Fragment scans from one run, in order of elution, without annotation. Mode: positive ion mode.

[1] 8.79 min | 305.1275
Mz: [135.042, 196.924, 230.954, 233.071, 258.869, 261.122, 268.939, 287.130, 295.122, 303.122]
i: [57, 36, 34, 100, 29, 53, 29, 29, 67, 58]

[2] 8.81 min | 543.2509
Mz: [81.032, 83.050, 189.044, 233.071, 277.095, 321.124, 377.177, 418.051, 497.247, 525.232]
i: [10, 11, 22, 36, 28, 19, 12, 12, 15, 100]

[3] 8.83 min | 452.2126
Mz: [375.201, 376.199, 421.207, 422.205, 452.213]
i: [4, 6, 100, 6, 14]

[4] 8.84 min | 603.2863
Mz: [83.048, 91.055, 95.051, 167.108, 170.090, 200.103, 509.257, 585.277, 593.879, 603.290]
i: [57, 59, 50, 49, 56, 61, 83, 61, 48, 100]

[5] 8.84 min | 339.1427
Mz: [83.011, 121.065, 123.044, 179.071, 209.078, 275.892, 279.121, 297.838, 306.761, 339.140]
i: [48, 56, 60, 42, 89, 44, 59, 41, 51, 100]

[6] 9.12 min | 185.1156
Mz: [69.072, 74.932, 104.958, 120.955, 121.006, 134.942, 142.954, 152.980, 166.926, 166.994]
i: [100, 35, 41, 76, 48, 56, 30, 49, 32, 49]

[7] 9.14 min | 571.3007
Mz: [497.230, 553.284]
i: [17, 100]

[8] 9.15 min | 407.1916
Mz: [113.062, 186.086, 203.060, 223.095, 227.020, 245.096, 375.193, 377.180, 405.172, 407.188]
i: [6, 6, 7, 5, 7, 10, 7, 100, 33, 69]

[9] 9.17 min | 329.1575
Mz: [87.019, 114.064, 138.061, 139.034, 181.081, 197.078, 236.889, 255.121, 270.928, 329.162]
i: [35, 40, 36, 70, 47, 100, 33, 51, 35, 75]

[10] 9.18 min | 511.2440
Mz: [447.222, 493.228, 494.234, 511.237]
i: [5, 100, 5, 32]

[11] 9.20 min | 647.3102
Mz: [530.463, 639.033, 639.201, 640.388, 641.701, 642.229, 642.315, 643.028, 645.694, 647.314]
i: [7, 7, 7, 7, 7, 7, 7, 7, 10, 100]

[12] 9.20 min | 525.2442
Mz: [105.070, 151.077, 183.063, 273.095, 311.698, 317.118, 361.143, 477.180, 479.249, 507.241]
i: [16, 16, 16, 22, 17, 16, 28, 17, 100, 22]

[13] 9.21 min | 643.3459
Mz: [613.137, 633.565, 634.286, 637.727, 639.046, 639.319, 639.789, 640.880, 640.957, 643.348]
i: [5, 5, 6, 5, 4, 8, 7, 7, 6, 100]

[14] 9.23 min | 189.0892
Mz: [83.011, 84.958, 112.973, 113.004, 115.022, 140.936, 145.019]
i: [90, 84, 54, 4, 57, 17, 100]

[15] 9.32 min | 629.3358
Mz: [512.857, 583.268, 607.380, 613.180, 623.226, 626.850, 626.961, 627.620, 627.662, 629.333]
i: [5, 5, 5, 5, 5, 5, 5, 4, 5, 100]

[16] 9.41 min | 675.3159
Mz: [629.306, 635.502, 668.048, 672.551, 672.845, 673.030, 673.259, 673.377, 673.618, 675.312]
i: [29, 6, 6, 7, 11, 12, 12, 11, 6, 100]

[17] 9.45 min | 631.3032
Mz: [576.055, 618.602, 622.346, 626.577, 627.280, 628.481, 628.577, 629.090, 629.781, 631.303]
i: [6, 6, 6, 6, 6, 6, 6, 6, 10, 100]

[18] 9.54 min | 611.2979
Mz: [605.657, 607.519, 607.930, 608.758, 608.992, 609.409, 609.543, 609.585, 609.765, 611.293]
i: [11, 6, 6, 6, 11, 7, 7, 10, 6, 100]

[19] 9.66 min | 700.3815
Mz: [691.870, 697.696, 698.241, 698.316, 698.414, 698.451, 698.544, 698.586, 698.759, 700.379]
i: [6, 6, 6, 7, 7, 8, 8, 6, 6, 100]

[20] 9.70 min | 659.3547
Mz: [83.049, 105.071, 227.147, 585.285, 611.326, 641.337, 642.343, 659.358]
i: [5, 7, 4, 25, 5, 100, 6, 75]

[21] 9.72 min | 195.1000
Mz: [84.960, 95.088, 106.918, 130.911, 130.948, 177.029, 177.091]
i: [100, 29, 10, 10, 15, 24, 12]

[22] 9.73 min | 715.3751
Mz: [79.054, 81.035, 83.049, 93.069, 97.067, 123.080, 131.085, 133.100, 193.124, 715.374]
i: [13, 11, 11, 10, 11, 11, 9, 12, 14, 100]

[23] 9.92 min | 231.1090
Mz: [97.051, 111.027, 129.041, 139.060, 141.076, 150.968, 175.043, 185.047, 185.103, 231.110]
i: [15, 15, 61, 32, 100, 13, 17, 21, 32, 45]

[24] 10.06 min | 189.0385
Mz: [57.032, 107.084, 107.103, 133.036, 145.016]
i: [100, 84, 12, 67, 74]

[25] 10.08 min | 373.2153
Mz: [67.015, 89.060, 122.059, 131.070, 133.087, 144.074, 166.082, 177.114, 210.110, 221.139]
i: [28, 100, 7, 7, 35, 13, 8, 15, 9, 8]

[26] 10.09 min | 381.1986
Mz: [223.094, 293.158, 363.189, 372.201, 373.211, 381.197]
i: [1, 1, 1, 3, 1, 100]

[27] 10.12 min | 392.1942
Mz: [133.088, 155.966, 266.164, 360.883, 362.223, 369.162, 382.690, 392.195]
i: [3, 1, 1, 2, 2, 3, 1, 100]

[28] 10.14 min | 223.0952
Mz: [111.046, 162.189, 172.935, 191.105, 223.096]
i: [96, 11, 10, 62, 100]

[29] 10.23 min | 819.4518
Mz: [816.615, 816.665, 816.936, 817.388, 817.536, 817.649, 817.728, 817.835, 817.927, 819.454]
i: [6, 7, 9, 6, 11, 7, 6, 6, 6, 100]

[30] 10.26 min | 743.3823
Mz: [739.447, 741.050, 741.090, 741.155, 741.416, 741.562, 741.604, 741.680, 741.780, 743.374]
i: [5, 6, 6, 12, 5, 10, 7, 8, 7, 100]

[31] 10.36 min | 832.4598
Mz: [828.821, 830.051, 830.137, 830.267, 830.471, 830.564, 830.613, 830.780, 830.945, 832.457]
i: [16, 20, 16, 16, 14, 16, 19, 37, 18, 100]

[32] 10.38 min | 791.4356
Mz: [83.050, 105.070, 175.114, 179.106, 326.190, 407.256, 704.866, 717.358, 773.417, 791.440]
i: [9, 11, 7, 8, 6, 6, 7, 12, 70, 100]

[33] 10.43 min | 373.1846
Mz: [67.015, 109.065, 210.117, 306.188, 341.085, 351.204, 351.699, 364.221, 365.194, 373.183]
i: [2, 2, 3, 1, 1, 1, 2, 3, 3, 100]

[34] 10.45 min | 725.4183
Mz: [719.359, 721.165, 721.530, 721.616, 722.265, 722.848, 723.390, 723.548, 723.732, 723.843]
i: [34, 29, 38, 32, 60, 34, 32, 36, 100, 61]

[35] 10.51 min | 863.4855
Mz: [758.532, 792.142, 848.142, 848.182, 848.306, 854.804, 856.639, 861.505, 861.948, 863.483]
i: [3, 3, 3, 4, 3, 6, 3, 5, 6, 100]

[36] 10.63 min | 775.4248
Mz: [762.708, 763.010, 763.864, 767.002, 767.705, 771.672, 772.913, 773.741, 773.806, 775.420]
i: [4, 5, 5, 5, 4, 5, 4, 5, 6, 100]

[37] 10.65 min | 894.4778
Mz: [801.513, 824.572, 847.555, 875.384, 888.949, 889.027, 892.193, 892.675, 892.734, 894.477]
i: [4, 4, 4, 4, 4, 5, 8, 5, 5, 100]

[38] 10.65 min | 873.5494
Mz: [666.413, 687.469, 854.589, 864.029, 866.434, 868.823, 869.101, 871.666, 872.027, 873.552]
i: [3, 4, 4, 3, 2, 2, 2, 4, 4, 100]

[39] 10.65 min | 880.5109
Mz: [762.917, 778.905, 828.558, 872.468, 872.525, 876.363, 878.465, 878.504, 878.652, 880.507]
i: [4, 2, 1, 4, 4, 4, 4, 5, 3, 100]

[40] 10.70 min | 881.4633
Mz: [806.144, 869.966, 877.142, 878.500, 878.913, 879.147, 879.610, 879.731, 879.850, 879.903]
i: [29, 28, 29, 31, 29, 33, 51, 33, 100, 60]

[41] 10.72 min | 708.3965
Mz: [702.217, 705.788, 705.962, 706.010, 706.384, 706.482, 706.563, 706.759, 706.859, 708.407]
i: [18, 12, 13, 11, 16, 18, 19, 16, 21, 100]

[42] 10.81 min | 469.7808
Mz: [89.060, 197.116, 285.147, 389.354, 455.263, 461.267, 464.235, 467.714, 468.240, 469.781]
i: [1, 1, 2, 2, 1, 4, 1, 2, 1, 100]

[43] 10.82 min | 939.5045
Mz: [918.004, 936.036, 936.792, 937.260, 937.318, 937.687, 937.772, 937.848, 937.904, 939.501]
i: [5, 7, 6, 5, 6, 6, 5, 7, 6, 100]

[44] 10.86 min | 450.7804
Mz: [80.055, 89.059, 133.087, 177.114, 195.123, 221.142, 243.152, 265.164, 287.181, 450.779]
i: [3, 4, 5, 5, 1, 4, 2, 4, 5, 100]

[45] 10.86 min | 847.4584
Mz: [759.277, 780.305, 817.332, 843.991, 844.492, 844.991, 845.484, 845.534, 845.778, 847.454]
i: [5, 5, 5, 5, 6, 9, 10, 5, 5, 100]

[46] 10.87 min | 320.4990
Mz: [63.989]
i: [100]

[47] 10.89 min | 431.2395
Mz: [133.085, 188.102, 210.115, 312.169, 320.182, 327.212, 366.921, 417.242, 417.741, 431.240]
i: [2, 2, 2, 3, 3, 2, 1, 14, 8, 100]

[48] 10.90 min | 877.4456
Mz: [779.121, 873.119, 874.534, 874.719, 874.937, 875.152, 875.228, 875.832, 875.914, 877.444]
i: [3, 3, 3, 6, 3, 6, 4, 3, 6, 100]

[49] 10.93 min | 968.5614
Mz: [583.316, 743.734, 862.133, 904.464, 905.580, 966.062, 966.242, 966.566, 967.002, 968.562]
i: [1, 2, 1, 3, 1, 3, 3, 3, 1, 100]

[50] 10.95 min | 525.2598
Mz: [56.966, 502.257, 502.753, 525.258]
i: [1, 32, 12, 100]

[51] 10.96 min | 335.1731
Mz: [259.104, 321.179, 335.174]
i: [2, 1, 100]

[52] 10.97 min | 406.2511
Mz: [89.058, 177.114, 199.133, 243.156, 353.192, 400.847, 401.093, 402.721, 406.252]
i: [7, 4, 5, 6, 4, 6, 1, 4, 100]

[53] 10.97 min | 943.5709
Mz: [932.712, 934.981, 941.239, 941.293, 941.443, 941.673, 941.844, 941.942, 942.053, 943.572]
i: [7, 7, 7, 9, 8, 7, 13, 18, 10, 100]

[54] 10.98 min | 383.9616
Mz: [175.099, 353.920, 377.948, 383.961]
i: [1, 1, 1, 100]

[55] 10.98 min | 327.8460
Mz: [89.059, 137.060, 158.990, 263.800, 295.932, 313.171, 326.087, 327.846]
i: [2, 3, 4, 5, 1, 2, 1, 100]

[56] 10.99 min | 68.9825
Mz: [68.983, 69.032, 69.048, 69.071]
i: [75, 93, 15, 100]

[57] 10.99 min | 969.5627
Mz: [813.878, 892.107, 894.745, 961.154, 966.924, 967.285, 967.511, 967.666, 967.773, 969.557]
i: [6, 6, 6, 7, 9, 6, 11, 7, 12, 100]

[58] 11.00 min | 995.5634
Mz: [781.056, 843.620, 984.768, 985.955, 991.012, 992.692, 993.042, 993.635, 993.724, 995.565]
i: [3, 3, 3, 3, 3, 3, 3, 4, 4, 100]

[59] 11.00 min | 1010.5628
Mz: [796.910, 806.370, 951.425, 985.635, 1005.237, 1007.886, 1008.584, 1008.814, 1008.881, 1010.565]
i: [5, 6, 6, 5, 6, 7, 6, 6, 6, 100]

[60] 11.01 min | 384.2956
Mz: [66.908, 210.146, 241.108, 294.176, 322.666, 335.935, 348.693, 377.962, 384.294]
i: [1, 1, 1, 1, 1, 3, 1, 6, 100]

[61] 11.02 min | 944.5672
Mz: [941.867, 942.250, 942.356, 942.594, 942.676, 942.726, 942.803, 942.991, 943.065, 944.574]
i: [11, 16, 11, 35, 15, 16, 13, 18, 13, 100]

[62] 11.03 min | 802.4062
Mz: [799.905, 799.943, 800.023, 800.172, 800.300, 800.498, 800.638, 800.718, 800.755, 802.417]
i: [11, 9, 11, 11, 10, 7, 7, 9, 9, 100]

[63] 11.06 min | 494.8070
Mz: [89.060, 133.086, 146.095, 155.100, 175.100, 177.113, 179.128, 221.139, 472.292, 494.806]
i: [5, 5, 1, 1, 2, 2, 2, 1, 2, 100]

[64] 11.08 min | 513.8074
Mz: [89.058, 144.076, 221.132, 298.166, 505.293, 505.792, 513.808]
i: [1, 1, 1, 1, 3, 1, 100]

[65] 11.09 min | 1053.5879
Mz: [592.041, 831.595, 863.227, 921.024, 1043.206, 1049.475, 1050.951, 1051.318, 1051.981, 1053.587]
i: [1, 5, 1, 3, 1, 5, 5, 2, 5, 100]

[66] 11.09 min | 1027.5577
Mz: [127.074, 597.312, 669.916, 850.692, 899.172, 957.511, 1021.237, 1025.264, 1025.632, 1027.556]
i: [2, 1, 1, 4, 4, 4, 4, 3, 3, 100]

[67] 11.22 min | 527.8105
Mz: [89.060, 133.087, 144.075, 166.094, 177.112, 232.135, 254.145, 276.156, 505.294, 527.811]
i: [2, 3, 1, 1, 4, 2, 4, 2, 1, 100]

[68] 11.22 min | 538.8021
Mz: [537.962, 538.177, 538.300, 538.472, 538.606, 538.801, 538.990, 539.162]
i: [1, 1, 100, 1, 1, 45, 1, 1]

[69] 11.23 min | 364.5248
Mz: [253.076, 358.207, 362.679]
i: [17, 100, 17]

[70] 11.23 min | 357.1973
Mz: [133.089, 177.114, 219.114, 233.784, 247.131, 277.820, 351.830, 351.871, 357.198]
i: [1, 1, 2, 3, 2, 3, 2, 3, 100]

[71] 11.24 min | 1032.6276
Mz: [221.144, 928.093, 962.385, 1028.054, 1029.734, 1030.158, 1030.348, 1030.649, 1030.939, 1032.626]
i: [4, 4, 6, 6, 4, 6, 3, 6, 8, 100]

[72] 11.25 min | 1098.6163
Mz: [719.565, 867.905, 1024.649, 1073.615, 1092.189, 1093.471, 1095.765, 1096.838, 1096.974, 1098.617]
i: [5, 5, 5, 4, 5, 5, 5, 5, 5, 100]

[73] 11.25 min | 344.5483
Mz: [89.059, 102.066, 133.085, 168.107, 175.095, 177.113, 199.128, 221.138, 243.155, 315.200]
i: [28, 19, 11, 14, 13, 93, 100, 51, 49, 14]

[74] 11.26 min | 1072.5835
Mz: [800.260, 865.663, 907.132, 960.531, 1017.292, 1066.258, 1066.742, 1068.342, 1070.651, 1072.583]
i: [6, 6, 5, 6, 4, 6, 6, 5, 6, 100]

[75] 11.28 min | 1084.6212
Mz: [715.235, 863.433, 972.047, 1059.594, 1066.272, 1081.051, 1082.804, 1082.935, 1083.065, 1084.620]
i: [4, 3, 4, 4, 4, 3, 3, 4, 4, 100]

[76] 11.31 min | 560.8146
Mz: [560.156, 560.313, 560.736, 560.814]
i: [1, 100, 1, 59]

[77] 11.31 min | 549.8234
Mz: [67.017, 89.060, 133.086, 144.077, 177.111, 188.103, 210.116, 276.152, 527.303, 549.824]
i: [1, 5, 2, 2, 2, 2, 4, 2, 2, 100]

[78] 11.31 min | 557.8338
Mz: [189.040, 309.191, 526.271, 543.904, 549.325, 549.588, 557.833]
i: [1, 1, 1, 2, 1, 1, 100]

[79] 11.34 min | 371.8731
Mz: [89.060, 108.030, 130.046, 131.062, 152.060, 174.073, 196.085, 240.109, 277.095, 306.153]
i: [100, 22, 47, 88, 39, 37, 51, 30, 25, 24]

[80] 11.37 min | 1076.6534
Mz: [89.058, 750.460, 848.793, 942.509, 1069.105, 1072.452, 1074.521, 1074.583, 1074.845, 1076.651]
i: [4, 1, 6, 2, 4, 4, 6, 4, 2, 100]

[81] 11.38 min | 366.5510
Mz: [89.061, 133.087, 166.092, 177.110, 243.149, 258.148, 258.271, 272.823, 276.167, 294.071]
i: [98, 95, 80, 33, 100, 16, 14, 11, 95, 44]

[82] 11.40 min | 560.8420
Mz: [89.061, 133.085, 177.112, 199.126, 221.140, 243.152, 265.167, 516.313, 560.845]
i: [3, 3, 1, 1, 1, 1, 1, 1, 100]

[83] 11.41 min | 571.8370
Mz: [89.060, 133.087, 166.093, 188.103, 210.118, 232.130, 254.143, 298.171, 569.925, 571.837]
i: [5, 3, 1, 2, 2, 1, 2, 1, 1, 100]

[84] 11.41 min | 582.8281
Mz: [579.526, 581.013, 582.828]
i: [1, 1, 100]

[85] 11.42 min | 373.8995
Mz: [89.060, 133.087, 155.100, 177.114, 199.127, 221.141, 243.155, 265.165, 287.176, 373.900]
i: [3, 3, 3, 4, 3, 6, 11, 5, 2, 100]

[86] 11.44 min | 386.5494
Mz: [64.008, 89.060, 130.050, 131.062, 152.062, 174.072, 196.089, 227.107, 262.126, 380.187]
i: [33, 100, 49, 90, 32, 32, 39, 15, 26, 14]

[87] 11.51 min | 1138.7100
Mz: [71.051, 123.085, 945.324, 1037.307, 1037.418, 1063.715, 1132.165, 1133.532, 1134.165, 1138.707]
i: [5, 4, 7, 7, 2, 7, 6, 4, 3, 100]

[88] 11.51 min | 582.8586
Mz: [89.061, 133.087, 177.113, 199.126, 221.137, 243.153, 353.214, 441.271, 529.328, 582.859]
i: [3, 4, 3, 2, 1, 1, 1, 1, 1, 100]

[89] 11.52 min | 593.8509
Mz: [89.060, 133.086, 166.089, 210.121, 232.130, 254.141, 254.157, 276.162, 309.187, 593.851]
i: [2, 3, 1, 2, 1, 1, 1, 1, 1, 100]

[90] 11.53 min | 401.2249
Mz: [86.021, 89.060, 90.062, 130.047, 131.060, 133.088, 152.064, 174.075, 196.085, 262.124]
i: [24, 100, 28, 40, 42, 24, 47, 79, 44, 21]

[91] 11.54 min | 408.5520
Mz: [89.060, 133.085, 146.096, 177.108, 189.048, 210.109, 233.072, 277.098, 381.194, 394.211]
i: [100, 32, 42, 31, 23, 27, 44, 26, 23, 25]

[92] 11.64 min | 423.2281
Mz: [67.017, 73.027, 89.060, 111.040, 133.085, 218.099, 240.116, 394.205, 408.884, 423.226]
i: [2, 2, 3, 2, 2, 3, 3, 3, 2, 100]

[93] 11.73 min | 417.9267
Mz: [89.061, 133.086, 155.100, 177.114, 199.125, 221.141, 243.152, 265.165, 287.682, 417.926]
i: [3, 2, 1, 3, 3, 6, 5, 4, 1, 100]

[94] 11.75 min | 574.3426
Mz: [73.030, 74.032, 221.140, 243.155, 244.156, 265.165, 560.344, 560.846, 571.899, 574.341]
i: [2, 2, 5, 8, 2, 6, 14, 6, 2, 100]

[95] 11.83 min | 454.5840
Mz: [89.060, 111.042, 117.092, 131.030, 133.087, 175.054, 177.115, 188.104, 195.062, 219.082]
i: [36, 100, 17, 13, 17, 9, 7, 7, 7, 8]

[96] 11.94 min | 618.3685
Mz: [73.031, 133.086, 593.281, 604.362, 604.869, 612.690, 614.920, 616.731, 616.808, 618.368]
i: [3, 5, 3, 11, 4, 3, 4, 3, 4, 100]

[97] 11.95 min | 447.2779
Mz: [89.061, 124.081, 133.087, 177.114, 199.127, 221.140, 243.153, 265.168, 287.180, 447.277]
i: [2, 1, 3, 4, 3, 7, 4, 4, 2, 100]

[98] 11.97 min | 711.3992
Mz: [133.089, 205.127, 567.545, 681.403, 681.909, 702.633, 707.697, 709.027, 709.481, 711.399]
i: [1, 1, 1, 2, 2, 1, 1, 1, 1, 100]

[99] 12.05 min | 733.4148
Mz: [119.050, 612.807, 700.453, 703.418, 712.438, 725.851, 728.755, 730.088, 730.941, 733.412]
i: [1, 1, 2, 3, 2, 1, 1, 2, 2, 100]

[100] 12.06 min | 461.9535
Mz: [89.061, 133.087, 177.114, 199.127, 221.139, 243.154, 265.165, 287.181, 309.193, 461.953]
i: [3, 2, 4, 2, 4, 5, 5, 1, 2, 100]

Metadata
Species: Mus musculus
Acquired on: 6545 Q-TOF LC/MS
Sample: health: ARDS model; extract: chloroform-methanol-water (1:3:1); treatment: LPS ARDS plus IL10 engineered EVs; material: bronchoalveolar lavage fluid; latitude and longitude as deposited: 40.00 N, 83.02 W
Data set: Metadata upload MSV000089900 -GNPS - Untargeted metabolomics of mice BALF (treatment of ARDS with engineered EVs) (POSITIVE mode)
